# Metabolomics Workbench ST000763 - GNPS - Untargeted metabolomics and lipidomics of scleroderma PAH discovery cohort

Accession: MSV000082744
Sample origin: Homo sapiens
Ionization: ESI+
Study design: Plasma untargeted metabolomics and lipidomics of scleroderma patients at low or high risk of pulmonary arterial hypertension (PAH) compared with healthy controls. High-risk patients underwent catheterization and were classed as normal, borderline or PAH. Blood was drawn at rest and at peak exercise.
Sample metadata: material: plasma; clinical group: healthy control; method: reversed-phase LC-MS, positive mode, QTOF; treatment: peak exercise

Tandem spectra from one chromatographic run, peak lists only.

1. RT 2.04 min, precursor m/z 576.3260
88.1137 / 27; 119.0862 / 30; 133.0651 / 7; 263.1280 / 13; 307.1190 / 4; 397.2025 / 13; 411.1807 / 6; 433.1547 / 4; 531.2748 / 69; 576.3260 / 100

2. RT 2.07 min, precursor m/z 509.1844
57.0722 / 1; 88.1140 / 3; 104.1087 / 5; 105.1097 / 1; 117.0109 / 1; 124.9986 / 1; 141.0686 / 1; 147.0251 / 1; 159.0813 / 1; 175.0265 / 2; 184.0730 / 3; 193.0440 / 1; 195.0484 / 2; 205.0400 / 1; 215.1379 / 2; 223.0524 / 7; 227.0817 / 1; 271.2125 / 2; 272.2098 / 1; 279.1109 / 2; 321.0235 / 1; 321.0322 / 3; 323.0386 / 2; 324.0379 / 2; 335.1771 / 4; 378.0984 / 1; 379.0994 / 6; 380.1015 / 5; 397.0612 / 6; 435.1563 / 3; 435.1862 / 1; 436.1683 / 9; 453.1213 / 15; 492.2202 / 10; 492.2870 / 1; 509.1830 / 100

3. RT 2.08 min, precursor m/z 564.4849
100.1129 / 8; 119.0840 / 1; 133.0663 / 1; 201.1634 / 1; 279.2296 / 1; 283.1724 / 3; 305.2344 / 1; 375.3289 / 1; 387.3495 / 1; 389.3392 / 1; 397.3055 / 1; 413.1940 / 1; 413.2068 / 1; 413.3194 / 1; 415.3218 / 2; 433.3305 / 3; 447.3598 / 1; 465.3707 / 1; 493.3954 / 2; 504.2675 / 1; 511.4177 / 3; 529.4201 / 12; 547.2541 / 1; 547.2736 / 2; 547.3139 / 1; 547.4351 / 12; 562.6835 / 1; 564.4797 / 100

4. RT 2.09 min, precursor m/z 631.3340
100.1136 / 26; 101.1134 / 11; 119.0864 / 27; 120.0892 / 9; 133.0651 / 7; 263.1282 / 11; 264.1326 / 7; 307.1184 / 4; 397.2002 / 9; 398.2058 / 14; 411.1818 / 4; 412.1841 / 6; 531.2736 / 23; 532.2768 / 100

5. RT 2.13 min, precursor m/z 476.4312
83.0875 / 2; 100.1130 / 24; 195.1231 / 2; 295.1955 / 10; 296.1973 / 21; 355.2168 / 2; 356.2200 / 7; 356.2549 / 2; 377.3255 / 2; 416.2757 / 2; 441.3733 / 2; 459.2793 / 1; 476.4305 / 100

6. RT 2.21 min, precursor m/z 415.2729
295.1949 / 100; 355.2175 / 17; 355.2509 / 5; 415.2736 / 11

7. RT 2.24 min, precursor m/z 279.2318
98.9765 / 100; 149.0235 / 96; 158.9963 / 54; 159.0329 / 63; 173.0503 / 8; 195.1277 / 4; 201.0479 / 64; 205.0835 / 7; 219.0169 / 7; 219.0531 / 23; 219.0909 / 12; 279.2298 / 38

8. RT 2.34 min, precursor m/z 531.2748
119.0860 / 42; 133.0649 / 9; 235.1467 / 3; 263.1277 / 6; 279.1188 / 2; 307.1195 / 4; 397.2009 / 8; 411.1819 / 7; 472.3105 / 6; 531.2728 / 100

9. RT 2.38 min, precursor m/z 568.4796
100.1129 / 4; 133.0847 / 1; 184.0719 / 2; 251.2032 / 1; 327.2037 / 6; 404.2564 / 3; 465.2360 / 29; 469.4016 / 2; 497.4374 / 1; 505.4177 / 3; 510.3503 / 10; 515.4475 / 3; 523.4374 / 2; 524.3672 / 4; 533.4556 / 13; 546.3510 / 1; 550.3860 / 2; 551.4645 / 7; 568.4788 / 100

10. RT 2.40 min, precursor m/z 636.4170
59.0633 / 3; 100.1166 / 2; 124.9994 / 1; 184.0740 / 18; 321.2039 / 2; 321.2262 / 1; 322.2163 / 1; 433.1563 / 1; 473.2694 / 1; 537.3721 / 1; 537.4209 / 2; 573.4524 / 2; 576.3680 / 2; 576.4787 / 4; 578.3854 / 1; 583.4686 / 2; 591.3361 / 1; 591.4651 / 2; 601.4774 / 1; 606.3841 / 1; 619.2974 / 4; 619.3519 / 1; 619.3762 / 4; 619.4741 / 3; 619.5074 / 3; 636.4250 / 100

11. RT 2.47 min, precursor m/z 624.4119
59.0628 / 14; 88.1090 / 1; 100.1121 / 4; 147.0685 / 1; 184.0685 / 7; 185.0763 / 2; 296.9485 / 2; 504.3089 / 2; 507.3149 / 2; 520.2522 / 2; 520.2740 / 3; 524.3761 / 3; 525.4432 / 6; 564.2191 / 3; 564.2559 / 1; 564.2827 / 1; 571.4483 / 2; 589.4221 / 2; 589.4906 / 5; 607.4411 / 7; 607.4788 / 4; 607.5002 / 3; 624.4100 / 100

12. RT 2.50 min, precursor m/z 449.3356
59.0630 / 100; 133.0688 / 4; 403.3531 / 10; 413.3412 / 26; 431.3451 / 28; 431.3690 / 12

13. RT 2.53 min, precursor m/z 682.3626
525.1801 / 3; 581.2420 / 12; 637.3047 / 25; 682.3621 / 100

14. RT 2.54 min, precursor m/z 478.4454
88.0778 / 14; 88.1142 / 100; 478.4450 / 20

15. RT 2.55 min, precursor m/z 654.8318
337.0231 / 5; 393.0857 / 5; 525.1804 / 16; 526.1829 / 6; 581.2421 / 55; 582.2457 / 29; 637.3040 / 100; 638.3084 / 92

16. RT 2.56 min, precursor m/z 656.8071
525.1772 / 8; 527.1844 / 8; 581.2414 / 32; 582.2444 / 11; 583.2480 / 35; 584.2474 / 7; 637.3035 / 88; 639.3111 / 100; 640.3114 / 28; 654.3302 / 13; 656.8085 / 27

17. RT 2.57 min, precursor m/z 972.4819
581.2422 / 17; 637.3039 / 100; 638.3073 / 12; 654.3304 / 32; 972.4772 / 24

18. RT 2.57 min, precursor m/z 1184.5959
397.2015 / 6; 531.2744 / 100; 548.2998 / 14; 637.3029 / 6; 1184.5961 / 43

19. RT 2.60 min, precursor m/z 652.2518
184.0737 / 17; 579.2306 / 6; 635.2894 / 100

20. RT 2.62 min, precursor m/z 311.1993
84.0813 / 22; 85.0421 / 22; 100.1090 / 16; 105.0670 / 8; 107.0906 / 32; 119.0827 / 78; 119.0905 / 34; 121.1053 / 67; 127.0848 / 100; 135.1206 / 28; 151.0805 / 55; 152.1145 / 40; 184.1064 / 44; 210.1199 / 23; 210.1633 / 82; 212.1348 / 35; 221.1114 / 48; 224.1810 / 72; 226.1186 / 12; 228.1340 / 49; 269.1618 / 13; 276.1861 / 40; 283.1810 / 27; 294.1391 / 55; 294.1823 / 76; 294.2069 / 28

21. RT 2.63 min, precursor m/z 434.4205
88.0772 / 7; 88.1131 / 100; 100.1128 / 4; 181.0861 / 4; 280.1831 / 11; 349.2079 / 6; 434.4263 / 72

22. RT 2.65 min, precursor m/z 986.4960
616.1666 / 56; 617.1840 / 65; 637.3084 / 46; 639.3087 / 7; 654.3339 / 28; 659.3004 / 25; 660.2806 / 9; 682.3615 / 100

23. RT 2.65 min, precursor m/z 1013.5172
377.2133 / 9; 637.2956 / 69; 637.3310 / 12; 638.3063 / 5; 654.3348 / 41; 659.2659 / 18; 659.2968 / 16; 736.4120 / 100; 737.4288 / 5; 953.5236 / 11; 953.5584 / 6; 1013.5057 / 38

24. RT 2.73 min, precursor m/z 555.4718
59.0626 / 8; 89.0630 / 2; 100.1122 / 4; 101.1054 / 3; 133.0882 / 2; 327.2044 / 2; 328.2044 / 2; 348.1604 / 1; 413.2610 / 3; 420.1901 / 4; 421.1884 / 3; 421.2086 / 2; 495.1676 / 1; 495.2728 / 4; 520.4459 / 2; 538.4230 / 1; 538.4535 / 6; 555.4678 / 100

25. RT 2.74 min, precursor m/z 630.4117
100.1136 / 31; 119.0862 / 24; 133.0654 / 6; 263.1289 / 10; 307.1173 / 5; 397.2013 / 17; 411.1791 / 8; 531.2740 / 100

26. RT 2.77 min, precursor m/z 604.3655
74.0986 / 20; 88.1138 / 1; 100.1134 / 2; 119.0866 / 3; 147.1148 / 1; 184.0729 / 2; 197.1305 / 1; 214.1531 / 2; 295.1347 / 1; 323.2737 / 4; 324.2856 / 2; 391.2893 / 1; 397.1989 / 2; 413.2559 / 2; 413.2772 / 1; 463.3422 / 2; 517.2673 / 1; 521.3456 / 1; 531.2751 / 11; 544.3193 / 1; 544.3870 / 5; 587.3697 / 2; 587.4105 / 1; 587.4556 / 2; 604.3615 / 100

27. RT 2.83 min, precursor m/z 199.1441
83.0910 / 4; 84.0807 / 4; 98.9604 / 13; 98.9775 / 34; 100.0752 / 4; 115.0517 / 6; 115.0616 / 4; 116.9496 / 4; 129.1050 / 31; 138.9746 / 5; 157.0605 / 2; 157.0844 / 10; 157.1031 / 53; 157.9740 / 42; 158.0092 / 10; 180.9768 / 15; 181.1232 / 16; 181.1579 / 5; 199.1464 / 100

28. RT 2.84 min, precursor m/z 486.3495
88.1144 / 100; 100.1135 / 35; 123.1189 / 5; 399.2537 / 21; 433.3631 / 9; 451.3437 / 50; 451.3842 / 9; 469.4374 / 14

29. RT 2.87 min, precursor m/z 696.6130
83.0880 / 1; 100.1124 / 12; 184.0742 / 3; 281.2484 / 3; 309.2760 / 1; 317.2754 / 3; 356.2147 / 1; 413.2604 / 1; 579.5432 / 1; 581.5408 / 3; 611.3847 / 1; 636.4003 / 1; 636.4558 / 6; 679.3973 / 1; 679.4969 / 1; 694.3860 / 1; 696.6120 / 100

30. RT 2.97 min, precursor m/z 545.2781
183.0411 / 16; 229.0017 / 33; 379.1051 / 8; 435.1692 / 100; 545.2783 / 42

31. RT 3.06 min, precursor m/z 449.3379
59.0632 / 55; 243.0217 / 3; 367.2821 / 22; 389.2604 / 8; 449.3370 / 100

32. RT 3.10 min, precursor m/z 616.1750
281.2497 / 1; 498.1391 / 1; 498.1643 / 1; 498.2846 / 1; 539.2776 / 1; 557.1608 / 13; 616.1771 / 100

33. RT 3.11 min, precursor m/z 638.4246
59.0628 / 17; 363.1682 / 1; 419.2377 / 2; 475.2944 / 1; 526.1951 / 1; 582.2410 / 3; 593.3512 / 4; 593.3773 / 1; 603.5091 / 1; 621.3067 / 3; 621.4956 / 1; 638.4244 / 100

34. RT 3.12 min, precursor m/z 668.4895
100.1130 / 6; 309.2106 / 41; 310.2139 / 32; 323.2274 / 52; 324.2291 / 48; 383.2512 / 9; 384.2518 / 9; 569.3807 / 12; 607.4932 / 8; 608.5000 / 100

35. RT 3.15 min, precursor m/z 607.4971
323.2252 / 100; 607.4955 / 82

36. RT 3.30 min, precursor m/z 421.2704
112.9999 / 22; 169.0257 / 95; 257.0021 / 10; 386.3354 / 42; 403.3581 / 5; 404.3443 / 24; 421.2716 / 100

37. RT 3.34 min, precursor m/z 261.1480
82.9996 / 11; 98.9776 / 100; 99.9808 / 41; 140.0032 / 27; 141.0055 / 31; 141.0403 / 6; 158.9026 / 6; 159.0022 / 13; 159.0375 / 50; 159.9998 / 14; 160.0330 / 39; 177.0719 / 7; 201.0182 / 7; 201.0678 / 35; 219.0636 / 15; 219.1284 / 7; 244.1158 / 8

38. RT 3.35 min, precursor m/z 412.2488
83.0860 / 8; 88.1139 / 14; 100.1136 / 70; 325.2881 / 9; 346.3034 / 4; 377.3367 / 4; 394.3834 / 4; 395.2472 / 5; 395.2802 / 3; 395.3145 / 6; 395.3584 / 13; 412.2507 / 100

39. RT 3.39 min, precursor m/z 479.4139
88.0769 / 14; 88.1135 / 100; 89.0815 / 4; 89.1167 / 23

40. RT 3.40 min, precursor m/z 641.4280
59.0628 / 6; 111.0934 / 5; 219.1740 / 100; 413.2695 / 12; 458.3922 / 28; 581.3023 / 8; 582.3751 / 38; 582.3997 / 17
